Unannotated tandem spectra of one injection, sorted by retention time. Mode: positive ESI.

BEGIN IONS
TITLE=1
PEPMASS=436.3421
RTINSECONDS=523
59.0623 12
88.1158 3
113.1349 19
149.0204 100
167.0297 26
377.1127 7
377.1378 31
391.2762 42
391.2878 21
391.3044 49
419.3600 76
END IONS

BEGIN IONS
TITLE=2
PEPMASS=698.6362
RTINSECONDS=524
295.2260 3
369.3509 100
370.3539 13
371.3576 9
563.4855 3
645.5602 5
663.5680 9
681.5815 4
END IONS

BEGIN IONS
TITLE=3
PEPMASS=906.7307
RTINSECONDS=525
184.0724 39
277.2152 8
491.3732 23
577.5188 55
589.4775 60
615.4971 89
747.6078 59
853.7308 11
871.7366 100
889.7222 7
903.8578 5
END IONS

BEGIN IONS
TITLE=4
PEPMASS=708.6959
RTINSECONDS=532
59.0631 16
263.2399 1
264.2670 1
409.3328 8
411.3464 13
435.3454 12
437.3635 2
439.3810 1
463.3769 3
465.3940 1
491.4096 2
519.4474 2
521.4613 1
547.4703 3
575.5010 13
603.5347 3
614.6274 1
632.6382 6
650.6432 2
691.5931 1
706.4318 1
708.6948 100
END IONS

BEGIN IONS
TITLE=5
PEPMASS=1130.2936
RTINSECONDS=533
266.9980 1
281.0516 2
297.0822 1
341.0151 3
355.0698 10
371.1017 16
415.0370 1
429.0881 7
445.1196 12
503.1083 2
519.1375 3
1130.2972 100
END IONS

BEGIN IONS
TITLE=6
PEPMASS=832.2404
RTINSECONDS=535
147.0647 2
207.0314 2
221.0834 8
266.9978 3
281.0506 14
295.1021 2
326.9639 1
341.0174 5
355.0693 39
369.1213 1
400.9834 2
415.0363 5
429.0879 8
489.0550 1
503.1075 9
577.1251 4
815.2088 3
829.5856 1
832.2391 100
END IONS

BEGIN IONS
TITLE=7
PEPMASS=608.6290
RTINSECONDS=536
205.0809 1
254.2828 1
268.3006 20
286.3136 3
313.1396 1
340.3544 7
590.6222 21
591.3488 2
591.5494 1
591.5864 4
591.6229 3
608.6333 100
END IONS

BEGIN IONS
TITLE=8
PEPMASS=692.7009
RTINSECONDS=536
59.0632 9
264.2692 2
301.1426 27
302.1437 20
339.2835 4
413.2656 77
414.2693 98
577.5433 3
657.5864 6
657.6049 3
674.6346 4
675.5762 2
675.7389 3
692.7046 100
END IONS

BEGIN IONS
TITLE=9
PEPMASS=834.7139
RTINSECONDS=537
184.0735 6
221.0838 9
281.0506 14
282.0534 6
283.0502 6
341.0197 4
343.0176 3
355.0713 27
356.0721 17
357.0681 22
358.0706 5
430.0865 4
505.1008 6
515.4132 5
521.4576 5
523.4730 4
535.4395 6
537.4554 8
547.4717 11
549.4853 10
561.4496 8
563.4619 4
575.4986 3
589.4796 9
617.5124 4
799.6702 5
817.6961 9
834.7079 100
END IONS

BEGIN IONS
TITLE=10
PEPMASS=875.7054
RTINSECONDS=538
59.0633 88
184.0768 21
309.2214 19
549.4843 61
573.4944 19
575.5056 84
602.5078 24
602.5331 19
619.4831 30
788.6216 76
840.7078 100
858.7296 19
END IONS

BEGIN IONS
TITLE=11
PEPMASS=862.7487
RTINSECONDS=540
261.2266 2
523.4646 2
545.4492 2
547.4776 4
549.4854 13
563.4581 3
564.4682 2
565.4745 4
571.4727 10
573.4894 7
575.4987 4
575.5326 2
576.4991 2
589.4777 4
599.5052 4
601.5129 3
603.5402 2
617.5235 2
780.5528 2
809.7085 6
827.7128 76
845.7034 4
845.7371 2
862.7411 100
END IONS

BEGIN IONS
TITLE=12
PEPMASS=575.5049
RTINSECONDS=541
95.0868 1
123.1161 1
149.0225 7
150.0259 3
205.0824 6
206.0893 3
239.2393 1
245.2279 1
279.1595 15
280.1638 15
296.1925 1
575.5037 100
END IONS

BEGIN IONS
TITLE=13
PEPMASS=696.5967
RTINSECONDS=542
219.2175 1
293.2117 2
311.2217 4
328.3224 2
369.3519 27
370.3583 8
397.3329 5
409.3315 1
411.3481 1
423.3444 5
437.3660 2
439.3783 3
451.3833 2
467.4005 1
479.4184 1
535.4744 1
549.4846 1
563.4890 1
577.5108 2
579.5282 2
581.5436 11
591.5476 2
660.6514 2
660.6826 1
661.6032 5
678.6792 19
679.5637 3
696.5990 100
END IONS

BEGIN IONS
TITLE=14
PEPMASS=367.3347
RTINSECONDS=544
88.1134 100
89.1164 35
133.1017 3
145.1012 5
147.1157 2
159.1167 4
199.1473 3
213.1617 2
301.2941 2
322.3165 3
367.3352 90
END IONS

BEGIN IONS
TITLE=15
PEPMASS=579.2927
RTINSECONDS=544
301.1411 100
579.2883 21
END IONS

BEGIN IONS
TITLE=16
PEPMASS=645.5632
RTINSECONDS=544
135.1153 2
149.1302 3
161.1323 4
215.1754 3
243.2148 2
259.2360 2
277.2185 9
287.2716 3
367.1765 3
367.3388 12
369.3502 100
645.5623 88
END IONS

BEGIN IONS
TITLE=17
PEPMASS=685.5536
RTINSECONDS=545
317.2096 5
369.3478 6
383.3174 3
384.3220 2
411.3457 33
412.3492 46
439.3782 36
440.3807 66
467.4074 48
468.4121 100
495.4384 15
496.4435 40
523.4714 5
524.4741 27
552.5057 3
END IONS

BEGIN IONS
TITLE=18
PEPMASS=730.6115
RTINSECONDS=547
147.1167 2
161.1311 3
259.2433 2
327.2328 3
355.0760 2
369.3507 100
371.1032 3
695.5699 20
712.5957 2
730.6104 36
END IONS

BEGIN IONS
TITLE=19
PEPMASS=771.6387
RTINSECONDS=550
59.0626 9
184.0725 17
343.2189 6
352.2142 7
360.3491 6
369.3424 4
431.2752 6
611.8773 24
612.8909 13
613.8910 6
640.6162 10
640.6463 5
688.5740 6
689.5764 75
689.6927 10
709.5251 10
709.5528 48
711.5645 100
712.5610 15
712.5824 7
713.5709 21
713.5981 5
730.4430 6
736.5342 9
753.5853 5
753.6807 4
753.7046 4
754.6512 9
END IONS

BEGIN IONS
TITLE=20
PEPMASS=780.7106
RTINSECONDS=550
88.1125 14
102.1273 4
184.0723 5
475.3201 2
481.3880 2
495.4429 4
500.4864 2
507.4031 4
521.4600 9
523.4760 8
549.4846 49
551.5068 3
575.5009 4
577.5148 100
597.4835 12
640.6151 3
721.4781 15
745.6208 23
763.6088 3
763.6453 7
END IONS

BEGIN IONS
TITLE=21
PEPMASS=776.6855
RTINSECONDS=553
88.1128 5
111.0906 1
119.0267 1
184.0732 2
360.3496 4
369.3441 1
385.2662 1
477.3792 1
478.3947 1
479.3877 1
503.3765 3
505.4013 2
510.4583 1
549.4680 2
573.4897 1
574.4786 1
575.4814 2
577.5188 12
640.6248 18
640.6649 3
658.6365 2
675.6675 5
741.5890 1
758.5738 1
758.6235 4
759.6496 3
759.7307 4
776.6744 100
END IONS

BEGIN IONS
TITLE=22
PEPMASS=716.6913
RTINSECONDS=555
59.0625 14
282.2759 1
337.2777 1
488.3676 1
609.2458 1
699.5850 1
716.6923 100
END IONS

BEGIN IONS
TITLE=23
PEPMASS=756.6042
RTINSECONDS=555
184.0731 1
337.2424 12
338.2435 1
355.2466 1
397.2845 1
416.2989 1
636.5454 1
687.5779 1
696.5867 23
754.1942 1
756.6066 100
END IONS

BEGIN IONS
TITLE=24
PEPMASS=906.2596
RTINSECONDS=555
147.0651 1
207.0312 2
221.0838 8
266.9978 2
281.0507 9
295.1031 3
341.0179 9
355.0697 24
369.1206 2
400.9825 2
415.0363 3
429.0883 34
489.0518 2
503.1065 5
577.1264 2
651.1437 2
889.2317 4
903.3639 1
906.2574 100
END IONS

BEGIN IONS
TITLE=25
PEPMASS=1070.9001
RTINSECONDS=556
413.2670 47
663.4505 9
679.6146 2
680.4672 2
680.4940 1
680.6207 57
1070.8870 100
END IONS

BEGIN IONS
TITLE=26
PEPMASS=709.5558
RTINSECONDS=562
147.1183 1
175.1469 1
243.2160 1
305.2502 1
306.2541 1
341.2133 6
365.3220 2
367.3335 2
368.3393 3
369.3528 12
370.3561 11
594.5152 1
674.6003 10
692.6599 1
709.5505 100
END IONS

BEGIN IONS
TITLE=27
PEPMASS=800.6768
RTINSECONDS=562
264.2687 18
502.4968 18
522.5222 2
599.5011 4
782.7388 100
END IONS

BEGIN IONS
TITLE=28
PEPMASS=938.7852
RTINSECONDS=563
291.2141 1
309.2224 2
339.2902 1
575.5053 3
577.5169 25
593.4683 1
601.5220 1
603.5347 1
617.5079 2
619.4803 1
621.4883 4
623.5002 1
637.4897 1
639.5044 3
641.5146 2
647.5056 3
665.5156 3
903.7402 31
921.7531 14
938.7722 100
END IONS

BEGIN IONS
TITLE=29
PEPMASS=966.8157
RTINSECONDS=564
311.2361 2
577.5255 2
601.5126 3
603.5339 12
604.5450 3
605.5425 4
629.5467 2
647.5067 3
649.5189 10
651.5330 3
675.5407 2
931.7723 70
948.7886 2
966.8050 100
END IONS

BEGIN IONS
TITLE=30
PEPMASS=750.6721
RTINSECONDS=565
88.1127 12
451.3799 4
453.3929 6
463.3770 1
465.3892 2
477.3959 5
479.4121 5
481.4351 1
491.4099 3
493.4245 5
505.4259 3
507.4401 4
519.4406 1
521.4626 2
533.4574 1
535.4728 1
549.4861 7
561.4955 2
563.5101 1
575.5099 3
577.5126 1
589.5107 1
589.5367 1
603.5413 1
715.6613 1
732.7248 1
733.6401 1
750.6682 100
END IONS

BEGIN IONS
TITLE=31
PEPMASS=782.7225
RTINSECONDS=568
88.1122 18
184.0720 100
522.4713 5
523.4729 9
551.5065 56
577.5274 7
599.4832 7
599.5181 11
723.4794 8
723.5212 8
765.6509 6
END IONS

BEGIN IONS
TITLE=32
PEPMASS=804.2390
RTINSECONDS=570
223.0688 11
281.0515 17
341.0090 14
341.0287 7
355.0637 28
371.1017 21
413.2646 93
414.2690 100
499.6800 47
500.6875 31
501.6928 20
505.3760 9
507.4314 14
521.5340 18
577.5132 15
599.5352 13
611.8708 18
611.9038 17
612.8863 18
621.4863 26
744.4547 20
744.6479 7
745.4608 15
745.4925 25
787.6312 9
787.6420 8
802.0052 7
804.2394 10
END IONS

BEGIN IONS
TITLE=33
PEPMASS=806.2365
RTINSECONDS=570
59.0625 53
184.0737 83
266.9950 9
281.0458 19
282.0488 16
355.0797 16
356.0681 9
357.0564 16
371.1029 22
373.0945 9
414.2610 13
429.0815 11
446.1057 16
500.6751 8
500.7001 19
501.6972 100
502.7000 23
577.5048 18
577.5261 19
613.8949 65
623.5100 19
721.4711 34
743.4518 10
747.4777 35
747.5043 32
771.6145 10
788.5771 13
789.6595 10
END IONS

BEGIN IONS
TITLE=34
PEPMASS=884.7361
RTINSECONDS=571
573.4878 30
575.5048 50
587.4728 2
597.4891 1
599.5052 1
601.5196 3
611.4697 2
613.4868 1
625.5231 4
849.7031 2
867.7089 17
884.7439 100
END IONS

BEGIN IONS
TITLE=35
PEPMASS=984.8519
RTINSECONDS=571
221.0852 4
222.0848 3
223.0800 3
281.0493 7
282.0503 5
283.0486 8
284.0471 2
341.0193 3
342.0189 3
343.0177 4
344.0147 2
355.0710 5
356.0692 5
357.0664 8
358.0709 3
429.0912 5
430.0898 6
431.0889 11
432.0872 8
433.0829 4
503.1124 2
504.1045 4
505.1057 9
506.1007 7
507.1025 4
508.1007 2
968.2624 3
984.8383 100
END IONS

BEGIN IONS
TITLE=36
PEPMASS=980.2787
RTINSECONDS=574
147.0649 1
207.0322 2
221.0846 7
266.9999 1
281.0516 14
295.1042 3
326.9667 1
341.0189 7
355.0710 15
369.1227 2
400.9838 1
415.0378 4
429.0895 23
489.0574 1
503.1090 21
563.0776 1
577.1287 1
651.1450 1
725.1641 1
947.2256 1
963.2529 5
977.1456 2
980.2794 100
END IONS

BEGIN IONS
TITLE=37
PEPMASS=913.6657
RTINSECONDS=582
88.1125 6
576.5108 1
598.4921 1
599.5038 5
600.5064 11
601.5186 18
602.5220 37
614.4861 1
616.5014 2
847.6833 1
896.7421 15
913.6750 100
END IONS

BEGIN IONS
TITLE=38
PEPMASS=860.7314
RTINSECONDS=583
88.1130 1
184.0726 1
313.2687 1
523.4814 1
549.4896 15
551.5041 24
573.4897 2
575.4940 2
575.5248 1
577.5177 4
587.4724 3
589.4907 1
601.5229 1
603.5232 1
603.5488 1
842.7996 1
843.7081 8
860.7230 100
END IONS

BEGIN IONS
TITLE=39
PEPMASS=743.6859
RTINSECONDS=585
439.3727 1
439.3964 1
440.3746 3
441.3825 3
442.3902 2
467.4110 4
468.4129 11
469.4152 19
470.4188 12
495.4406 1
496.4456 4
497.4483 9
498.4502 8
523.4638 1
524.4763 5
525.4795 12
526.4813 11
551.5068 1
552.5101 3
553.5021 3
553.5231 2
554.5150 6
743.6865 100
END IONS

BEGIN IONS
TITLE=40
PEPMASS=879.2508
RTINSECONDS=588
223.0567 4
267.0031 4
281.0496 11
297.0830 6
341.0120 4
341.0292 5
355.0706 24
356.0681 8
357.0629 4
371.1039 22
372.1032 4
373.1001 5
429.0849 7
430.0918 9
445.1172 14
446.1216 5
503.1012 4
571.4713 7
573.4883 9
575.5096 4
595.4744 4
597.4632 4
597.4807 4
597.5046 4
598.5007 4
797.6618 100
868.7401 8
879.2522 66
END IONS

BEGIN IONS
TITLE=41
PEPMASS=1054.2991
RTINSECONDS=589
147.0654 1
207.0313 1
221.0838 6
266.9985 1
281.0509 10
295.1028 3
341.0166 4
355.0694 21
369.1209 2
400.9824 1
415.0346 3
429.0878 13
489.0544 1
503.1075 12
577.1232 4
799.1832 1
1021.2451 1
1037.2734 6
1050.9374 1
1054.2948 100
END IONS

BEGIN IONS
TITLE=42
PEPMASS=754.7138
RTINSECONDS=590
453.3949 4
467.4064 24
481.4264 89
495.4411 79
509.4571 100
523.4692 26
537.4886 64
551.5031 6
565.5197 14
752.2787 2
END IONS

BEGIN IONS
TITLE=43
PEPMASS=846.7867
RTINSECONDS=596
261.2197 3
262.2233 3
263.2355 4
264.2401 3
545.4573 7
546.4590 20
547.4689 52
548.4745 93
549.4779 100
550.4904 26
551.4943 27
571.4716 4
572.4753 15
573.4807 25
574.4908 24
575.4945 38
576.5059 6
577.5096 8
599.5031 17
600.5065 63
601.5096 81
602.5208 8
603.5251 10
811.7061 12
828.7162 2
829.7191 84
844.0408 5
END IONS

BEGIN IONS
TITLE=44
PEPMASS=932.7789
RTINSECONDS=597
262.2500 1
264.2725 1
293.2189 1
311.2312 1
337.2733 1
573.4888 1
585.4854 1
587.4980 14
599.5026 1
601.5015 1
610.5893 1
611.5063 3
613.5127 1
623.5026 1
633.4968 1
635.5048 2
637.5071 1
647.5095 3
673.5159 1
849.6902 1
850.6942 24
874.6990 1
879.7527 1
914.8347 5
915.7493 5
915.8331 1
932.7726 100
END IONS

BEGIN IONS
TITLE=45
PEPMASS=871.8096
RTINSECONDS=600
243.2100 5
261.2207 13
262.2243 6
263.2366 5
313.2734 6
314.2764 3
317.2474 3
337.2731 6
338.2772 4
548.4743 3
571.4713 14
572.4739 26
573.4854 58
574.4885 76
575.5006 58
576.5040 78
577.5147 3
578.5195 5
597.4862 49
598.4895 76
599.5025 25
600.5045 49
601.5188 6
602.5216 12
626.5233 4
836.7203 20
854.7292 100
868.9744 7
END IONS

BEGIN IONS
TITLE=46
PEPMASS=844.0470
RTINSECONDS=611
184.0743 39
265.2701 19
509.4353 39
535.4760 53
549.4793 100
563.4916 14
563.5176 26
570.4753 41
601.5193 84
827.7031 65
END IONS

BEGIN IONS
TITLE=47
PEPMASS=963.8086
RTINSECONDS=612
59.0634 4
599.4994 1
601.5286 1
878.7225 11
903.7385 5
903.7764 1
905.7441 3
919.7383 1
963.8111 100
END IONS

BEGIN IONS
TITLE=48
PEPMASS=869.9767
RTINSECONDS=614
88.1143 24
123.1166 8
165.1606 7
184.0706 28
261.2187 12
264.2741 9
265.2743 15
523.4611 13
549.4579 35
552.4984 13
571.4664 13
572.5747 36
573.4865 36
575.4859 20
587.5816 36
599.5013 99
601.5247 9
603.5375 9
782.5545 100
851.7640 22
852.7756 16
867.0732 22
END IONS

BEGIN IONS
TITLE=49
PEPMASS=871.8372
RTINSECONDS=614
233.1911 16
234.1942 7
243.2142 5
313.2728 9
550.4794 7
550.5052 11
571.4710 8
572.4881 8
573.4859 38
573.5053 17
574.4932 44
575.5040 100
576.5056 35
577.5190 45
578.5195 9
597.4970 12
598.4905 27
598.5220 10
599.5029 81
600.5087 24
601.5084 17
601.5325 10
602.5153 6
603.5433 12
604.5350 15
837.7235 6
854.7294 46
855.7438 58
END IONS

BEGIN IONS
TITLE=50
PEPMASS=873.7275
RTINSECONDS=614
243.2111 6
261.2216 13
262.2249 6
263.2374 7
264.2406 3
313.2736 9
314.2769 5
337.2741 4
339.2896 7
340.2929 4
549.4865 4
550.4904 6
552.5065 3
573.4877 46
574.4902 66
575.5017 72
576.5049 95
577.5178 54
578.5211 78
599.5022 69
600.5058 100
601.5195 17
602.5208 36
603.5367 3
604.5370 7
838.7368 20
856.7455 97
870.9860 8
END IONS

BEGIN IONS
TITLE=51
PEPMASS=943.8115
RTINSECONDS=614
88.1129 100
89.0730 3
89.1163 10
325.2104 3
631.5523 3
632.5685 6
639.4977 5
641.5078 4
661.4295 4
877.7258 8
883.7375 3
925.8256 3
926.8325 3
940.8488 4
END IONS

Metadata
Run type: pooled QC
Method: reversed-phase LC-MS positive mode QTOF
Study: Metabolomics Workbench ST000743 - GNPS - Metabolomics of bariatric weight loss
